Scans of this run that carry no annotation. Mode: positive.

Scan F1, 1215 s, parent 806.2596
163.060, 3
184.073, 4
237.079, 100
238.079, 25
239.075, 25
311.097, 6

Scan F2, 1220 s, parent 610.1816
149.045, 15
221.084, 32
239.095, 9
266.999, 11
281.051, 20
285.009, 20
299.061, 14
355.069, 100
400.984, 15
415.036, 10

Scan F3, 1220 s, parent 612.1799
149.045, 24
221.084, 33
223.081, 15
281.051, 19
285.009, 17
287.006, 15
355.069, 62
356.070, 36
357.067, 100
402.982, 19

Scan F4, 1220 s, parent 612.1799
221.131, 4
281.077, 4
283.029, 4
355.031, 60
356.046, 37
357.030, 100
371.157, 3
373.121, 6
579.142, 8
594.949, 5

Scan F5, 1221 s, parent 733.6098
184.073, 100
185.077, 25
186.077, 11

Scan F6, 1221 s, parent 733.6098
184.005, 100
185.001, 33
185.984, 11
715.586, 18

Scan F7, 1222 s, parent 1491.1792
713.496, 3
731.563, 51
732.535, 44
746.581, 3
760.507, 82
761.545, 73
774.658, 8
775.565, 7
943.551, 88
944.565, 100

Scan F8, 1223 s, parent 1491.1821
731.513, 56
745.559, 4
760.514, 93
774.545, 8
943.524, 100

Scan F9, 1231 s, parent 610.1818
149.045, 18
221.084, 35
239.095, 10
266.999, 13
281.051, 23
285.009, 26
299.061, 16
355.069, 100
400.984, 18
415.036, 9

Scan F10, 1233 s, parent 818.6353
183.950, 30
504.279, 41
506.290, 33
526.310, 21
633.547, 46
675.796, 57
676.840, 100
677.599, 49
759.521, 66
760.478, 28

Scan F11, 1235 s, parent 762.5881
184.025, 100
185.003, 26
186.064, 12
378.233, 4

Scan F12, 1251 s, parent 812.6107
184.010, 100
185.077, 5
627.504, 4
628.500, 7
751.534, 11
752.470, 56
753.507, 10

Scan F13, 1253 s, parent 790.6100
125.000, 4
184.073, 100
185.077, 39
186.077, 40
187.081, 8

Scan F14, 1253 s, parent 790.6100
184.038, 100
185.054, 39
186.056, 39
187.057, 8
649.652, 5
747.508, 4

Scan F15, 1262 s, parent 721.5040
184.124, 100
185.008, 16
535.338, 6
578.912, 5
580.604, 14
596.632, 6
597.541, 28
661.542, 18
687.109, 5
703.573, 5

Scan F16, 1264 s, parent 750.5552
146.982, 34
184.073, 100
185.077, 20
186.078, 6
387.287, 3
604.538, 8
626.519, 10

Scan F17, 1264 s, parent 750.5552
184.057, 40
184.987, 9
364.179, 16
387.342, 6
390.246, 16
392.183, 4
625.583, 76
626.481, 100
663.418, 10
750.546, 22

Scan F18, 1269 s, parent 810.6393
183.978, 100
184.963, 7
626.492, 8
627.524, 4
749.434, 5
750.417, 43
751.427, 22
791.633, 4
792.532, 8

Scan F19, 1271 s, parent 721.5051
184.073, 100
185.077, 26
186.077, 14

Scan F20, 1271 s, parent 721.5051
184.039, 100
184.997, 34
185.999, 18
479.332, 4
480.368, 6
596.475, 4
597.428, 4

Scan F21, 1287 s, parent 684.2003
149.045, 35
221.085, 49
225.043, 31
281.051, 21
285.010, 21
341.018, 100
342.018, 22
355.070, 59
359.029, 68
429.089, 30

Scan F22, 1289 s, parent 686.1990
149.045, 63
221.084, 71
225.043, 45
341.017, 100
342.018, 55
343.015, 99
355.070, 59
357.067, 62
359.028, 67
361.026, 72

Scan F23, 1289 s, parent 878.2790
237.067, 22
311.112, 4
607.173, 7
828.210, 13
829.168, 100

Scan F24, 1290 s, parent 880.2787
163.060, 4
223.064, 4
237.079, 100
238.080, 25
239.075, 22
311.098, 6

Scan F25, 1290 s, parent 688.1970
149.045, 40
221.084, 38
223.080, 39
342.018, 38
343.015, 100
344.015, 44
345.013, 39
357.067, 63
361.026, 72
431.086, 38

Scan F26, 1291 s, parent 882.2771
163.060, 5
223.065, 3
237.079, 100
238.080, 40
239.076, 56
240.077, 10
241.072, 4
311.097, 5
313.096, 3

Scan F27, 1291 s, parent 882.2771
237.074, 10
238.065, 6
239.059, 6
611.140, 4
831.204, 4
832.353, 18
833.191, 100

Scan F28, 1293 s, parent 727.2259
364.316, 67
390.231, 53
418.858, 32
459.339, 68
667.432, 92
675.460, 26
698.512, 33
709.558, 100
710.302, 47
713.159, 37

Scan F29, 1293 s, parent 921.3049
667.539, 11
812.622, 6
823.520, 9
826.203, 8
835.638, 100
836.737, 61
837.805, 9
861.791, 8
862.712, 12
904.713, 10

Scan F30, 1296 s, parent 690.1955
343.015, 94
344.016, 70
345.012, 100
357.067, 55
358.068, 49
359.065, 66
361.027, 65
362.026, 49
363.023, 68
433.085, 47

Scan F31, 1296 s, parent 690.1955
344.026, 8
345.066, 13
357.139, 14
358.089, 13
359.062, 19
431.097, 41
432.094, 49
433.059, 100
434.054, 47
435.132, 46

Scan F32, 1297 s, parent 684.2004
149.045, 29
221.084, 47
225.043, 27
281.051, 18
285.009, 16
341.017, 100
355.070, 68
359.028, 68
400.984, 16
429.088, 43

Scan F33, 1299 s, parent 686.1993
149.045, 47
221.084, 64
341.017, 89
342.018, 49
343.015, 100
355.070, 61
357.067, 65
359.028, 58
361.026, 79
431.086, 55

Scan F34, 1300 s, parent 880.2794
163.060, 5
207.069, 3
223.064, 4
237.079, 100
238.080, 26
239.075, 22
311.098, 5

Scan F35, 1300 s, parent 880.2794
237.148, 21
238.075, 4
239.045, 4
609.173, 5
830.595, 26
831.216, 100

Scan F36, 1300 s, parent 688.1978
343.116, 15
356.106, 7
357.037, 24
358.024, 11
359.067, 13
429.054, 13
430.136, 19
431.049, 100
432.049, 49
433.047, 81

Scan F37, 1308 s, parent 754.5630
361.285, 16
362.275, 25
363.275, 17
392.294, 68
393.290, 100
394.272, 52
613.451, 4
735.510, 5
736.532, 26

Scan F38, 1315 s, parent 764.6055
184.009, 100
185.042, 26
186.034, 11

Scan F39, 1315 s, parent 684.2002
149.045, 27
221.084, 47
225.043, 27
281.051, 19
285.009, 16
341.017, 100
355.070, 67
359.028, 72
400.984, 18
429.088, 41

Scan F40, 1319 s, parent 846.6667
184.090, 7
661.636, 10
787.579, 11
788.600, 100

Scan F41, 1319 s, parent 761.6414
184.025, 100
185.000, 31
186.005, 11
743.583, 18

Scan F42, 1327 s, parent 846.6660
661.531, 22
787.491, 51
788.613, 100
815.807, 3
816.654, 5

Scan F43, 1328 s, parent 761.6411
183.991, 100
184.961, 30
185.994, 11
743.046, 6
743.668, 14

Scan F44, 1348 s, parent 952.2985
237.088, 19
607.164, 4
681.136, 9
902.308, 15
903.214, 100

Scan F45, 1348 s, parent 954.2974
163.060, 4
207.069, 3
223.064, 5
237.079, 100
238.080, 26
239.076, 21
311.098, 5

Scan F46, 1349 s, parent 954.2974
237.089, 13
238.117, 4
683.144, 5
904.279, 19
905.221, 100

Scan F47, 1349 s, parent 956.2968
163.060, 4
223.064, 5
237.079, 100
238.080, 42
239.076, 47
240.077, 9
311.098, 4
313.094, 5

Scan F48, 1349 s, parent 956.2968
237.011, 9
238.028, 5
239.020, 5
683.127, 3
685.136, 4
906.309, 22
907.150, 100

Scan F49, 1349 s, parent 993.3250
485.307, 32
694.554, 48
746.654, 26
875.730, 29
908.681, 34
934.281, 47
936.012, 28
948.638, 26
964.987, 32
975.871, 100

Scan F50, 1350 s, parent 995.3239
654.368, 13
808.646, 20
833.621, 16
859.792, 10
932.455, 16
933.830, 12
935.840, 100
976.844, 35
977.661, 19
978.410, 12

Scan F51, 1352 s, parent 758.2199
149.045, 58
221.084, 49
225.043, 27
281.051, 100
299.062, 65
341.018, 73
355.070, 46
359.028, 48
415.037, 59
429.088, 19

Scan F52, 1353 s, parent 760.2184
149.045, 62
221.084, 56
281.051, 100
283.048, 48
299.061, 61
341.017, 47
343.015, 41
355.070, 44
415.036, 42
417.035, 59

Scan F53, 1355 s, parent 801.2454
184.014, 100
184.990, 19
782.680, 16

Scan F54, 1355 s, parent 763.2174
149.045, 61
151.042, 34
184.073, 68
282.051, 39
283.048, 63
301.059, 40
343.015, 47
344.015, 38
638.584, 100
639.588, 37

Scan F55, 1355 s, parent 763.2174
281.057, 42
282.053, 43
283.059, 74
284.045, 39
505.101, 42
506.096, 63
507.089, 61
508.066, 42
638.587, 100
639.588, 40

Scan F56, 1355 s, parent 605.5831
299.267, 78
300.224, 5
345.347, 4
346.366, 71
569.616, 6
570.554, 91
588.520, 100

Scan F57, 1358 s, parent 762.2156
149.045, 100
184.073, 58
221.084, 64
281.051, 83
283.048, 99
299.061, 55
301.058, 67
343.015, 81
361.026, 64
417.034, 64

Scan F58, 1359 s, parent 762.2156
281.035, 67
282.047, 57
283.028, 100
284.045, 32
431.067, 45
432.151, 35
433.139, 41
505.048, 93
506.054, 52
507.066, 97

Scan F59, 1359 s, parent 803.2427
183.997, 100
184.973, 10
186.099, 4
414.169, 7
661.427, 8
679.491, 6
680.614, 4
759.452, 61
760.452, 31
784.614, 7

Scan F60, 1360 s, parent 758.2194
149.045, 62
221.084, 49
225.043, 28
281.051, 100
299.061, 66
341.017, 76
355.070, 49
359.028, 49
415.037, 62
429.088, 19

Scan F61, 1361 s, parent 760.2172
149.045, 86
221.084, 61
281.051, 100
282.051, 42
283.048, 50
299.061, 63
341.017, 63
343.015, 48
359.028, 40
417.033, 43

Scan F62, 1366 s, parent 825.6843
183.969, 100
765.508, 6
766.443, 18
807.573, 22

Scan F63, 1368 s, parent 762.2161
146.982, 17
149.045, 6
184.073, 34
185.076, 4
281.051, 4
283.048, 6
294.315, 4
343.015, 4
598.592, 4
638.583, 100

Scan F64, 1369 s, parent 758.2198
149.045, 60
184.073, 39
221.084, 50
225.043, 26
281.051, 100
299.061, 64
341.017, 73
355.070, 49
359.028, 51
415.036, 61

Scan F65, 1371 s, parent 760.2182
149.045, 19
184.073, 100
221.084, 11
281.051, 19
283.048, 10
299.061, 11
341.017, 11
343.016, 8
359.029, 8
417.034, 9

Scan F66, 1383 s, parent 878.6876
183.979, 100
184.985, 24
185.988, 7
860.490, 3
861.535, 4

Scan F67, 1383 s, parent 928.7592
184.073, 6
236.237, 4
252.268, 13
264.268, 100
282.279, 11
586.593, 4
588.607, 7
604.602, 9
910.659, 4

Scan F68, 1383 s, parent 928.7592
264.209, 67
586.513, 100
588.576, 17
599.450, 38
604.554, 97
631.483, 24
875.706, 15
893.628, 66
910.550, 24
911.618, 59

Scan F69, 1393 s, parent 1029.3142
149.044, 4
207.069, 5
223.063, 7
237.079, 100
238.080, 38
239.076, 27
240.078, 4
311.096, 5
312.097, 5

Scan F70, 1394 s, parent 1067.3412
956.429, 21
1008.503, 4
1011.536, 18
1012.462, 100
1013.618, 4

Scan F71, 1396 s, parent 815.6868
184.050, 100
185.048, 27
186.015, 9
797.588, 28

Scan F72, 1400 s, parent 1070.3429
788.745, 38
957.662, 36
975.148, 51
1010.850, 77
1013.146, 68
1014.485, 38
1024.719, 35
1051.913, 50
1052.652, 100
1061.916, 54

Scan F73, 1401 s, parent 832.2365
149.045, 30
221.084, 48
225.043, 16
281.051, 47
285.010, 20
299.062, 32
341.018, 27
355.070, 100
359.028, 19
415.037, 25

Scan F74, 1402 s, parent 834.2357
149.045, 29
221.084, 47
281.051, 42
282.051, 16
299.061, 31
355.069, 100
356.070, 48
357.067, 65
415.036, 20
417.035, 20

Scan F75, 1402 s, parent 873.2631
309.166, 7
625.350, 5
675.645, 4
812.684, 4
813.612, 100
814.586, 34
835.679, 7
843.743, 23
854.784, 12
855.752, 6

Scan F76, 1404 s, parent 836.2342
146.981, 13
149.044, 9
221.084, 12
355.069, 11
356.070, 9
357.067, 20
652.599, 100
653.603, 26
776.592, 39
777.594, 9

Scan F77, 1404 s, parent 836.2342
283.077, 4
355.062, 9
356.087, 11
357.060, 21
358.030, 8
359.044, 5
505.082, 3
652.615, 5
776.583, 100
777.573, 47

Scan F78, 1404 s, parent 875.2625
249.287, 8
541.535, 6
639.397, 10
692.466, 25
815.523, 100
816.674, 59
829.031, 8
832.455, 9
835.578, 30
857.668, 17

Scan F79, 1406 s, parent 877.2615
184.061, 100
597.704, 19
693.463, 58
694.462, 45
816.605, 16
817.515, 64
818.496, 29
847.752, 42
858.687, 33
859.795, 54

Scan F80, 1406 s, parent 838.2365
283.020, 5
355.036, 5
356.052, 7
357.034, 22
358.046, 14
359.027, 15
360.031, 4
777.614, 13
778.579, 100
779.567, 17

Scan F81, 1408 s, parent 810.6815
125.000, 4
146.982, 20
184.073, 82
626.583, 48
627.587, 100
750.575, 17
751.580, 41

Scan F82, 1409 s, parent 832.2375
149.045, 30
221.084, 46
225.043, 17
281.051, 50
285.009, 20
299.061, 30
341.017, 25
355.069, 100
359.028, 18
415.037, 24

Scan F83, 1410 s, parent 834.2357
149.045, 55
221.084, 70
225.043, 25
281.051, 57
285.009, 25
299.061, 43
341.018, 29
355.070, 100
356.070, 50
357.067, 73

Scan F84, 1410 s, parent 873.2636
424.802, 20
611.584, 13
667.654, 14
813.679, 100
814.613, 19
826.684, 38
836.781, 15
843.590, 18
855.699, 28
856.628, 18

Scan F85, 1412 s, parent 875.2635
587.391, 16
593.540, 28
687.601, 16
692.568, 28
815.581, 100
816.571, 71
835.633, 18
845.546, 53
856.753, 19
857.713, 45

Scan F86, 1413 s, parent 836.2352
146.981, 14
149.045, 7
281.050, 6
355.069, 8
356.071, 8
357.067, 15
652.599, 100
653.603, 47
776.591, 42
777.597, 17

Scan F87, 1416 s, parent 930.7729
180.978, 14
184.074, 32
231.827, 12
501.316, 13
747.622, 66
832.857, 12
871.620, 18
911.664, 100
912.665, 96
913.654, 14

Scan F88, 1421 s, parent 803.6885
184.034, 100
185.037, 17
186.031, 4
784.652, 17
785.672, 10

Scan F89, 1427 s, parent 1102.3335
163.060, 5
207.068, 5
223.063, 8
225.044, 3
237.079, 100
238.079, 22
239.075, 13
311.097, 5

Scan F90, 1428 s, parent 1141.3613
619.444, 44
633.185, 47
782.585, 50
808.712, 90
980.616, 67
1004.888, 51
1065.862, 100
1093.668, 42
1123.964, 77
1124.969, 67

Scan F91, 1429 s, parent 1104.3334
163.060, 5
207.069, 5
223.064, 9
225.047, 4
237.079, 100
238.080, 35
239.075, 38
240.076, 4
311.097, 5
313.095, 4

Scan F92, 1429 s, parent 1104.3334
237.131, 4
830.993, 3
833.092, 4
1053.538, 6
1054.620, 30
1055.228, 100

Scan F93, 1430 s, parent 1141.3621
769.770, 42
799.051, 41
826.691, 54
900.829, 50
901.716, 100
1047.825, 42
1068.539, 55
1103.812, 42
1122.724, 96
1123.619, 44

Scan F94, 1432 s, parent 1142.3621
764.694, 29
810.700, 22
823.680, 100
824.709, 44
895.549, 18
898.145, 37
976.797, 18
1097.905, 22
1125.954, 20
1126.881, 17

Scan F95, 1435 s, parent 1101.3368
163.060, 6
207.068, 4
223.064, 6
237.079, 100
238.079, 20
239.075, 12
311.098, 5

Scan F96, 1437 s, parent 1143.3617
764.456, 54
809.816, 79
823.541, 100
941.981, 87
997.297, 62
1080.657, 55
1093.625, 49
1096.696, 73
1106.847, 56
1114.613, 49

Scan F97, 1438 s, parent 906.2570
149.045, 44
221.084, 72
225.043, 36
281.051, 52
285.010, 27
299.061, 33
341.018, 84
355.070, 100
359.028, 56
429.088, 33

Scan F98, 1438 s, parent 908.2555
149.045, 72
221.084, 100
225.043, 53
281.051, 62
341.017, 84
343.015, 43
355.069, 98
356.070, 47
357.067, 52
359.028, 57

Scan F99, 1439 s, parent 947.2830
618.587, 29
660.201, 29
883.703, 47
889.490, 44
910.896, 34
911.667, 45
928.777, 44
929.733, 100
930.779, 63
936.000, 46

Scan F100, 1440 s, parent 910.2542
149.045, 79
221.084, 88
225.043, 53
281.051, 55
341.017, 61
343.015, 81
355.070, 68
356.070, 52
357.067, 100
361.026, 52

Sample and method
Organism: Homo sapiens
MS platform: LTQ Velos ETD
This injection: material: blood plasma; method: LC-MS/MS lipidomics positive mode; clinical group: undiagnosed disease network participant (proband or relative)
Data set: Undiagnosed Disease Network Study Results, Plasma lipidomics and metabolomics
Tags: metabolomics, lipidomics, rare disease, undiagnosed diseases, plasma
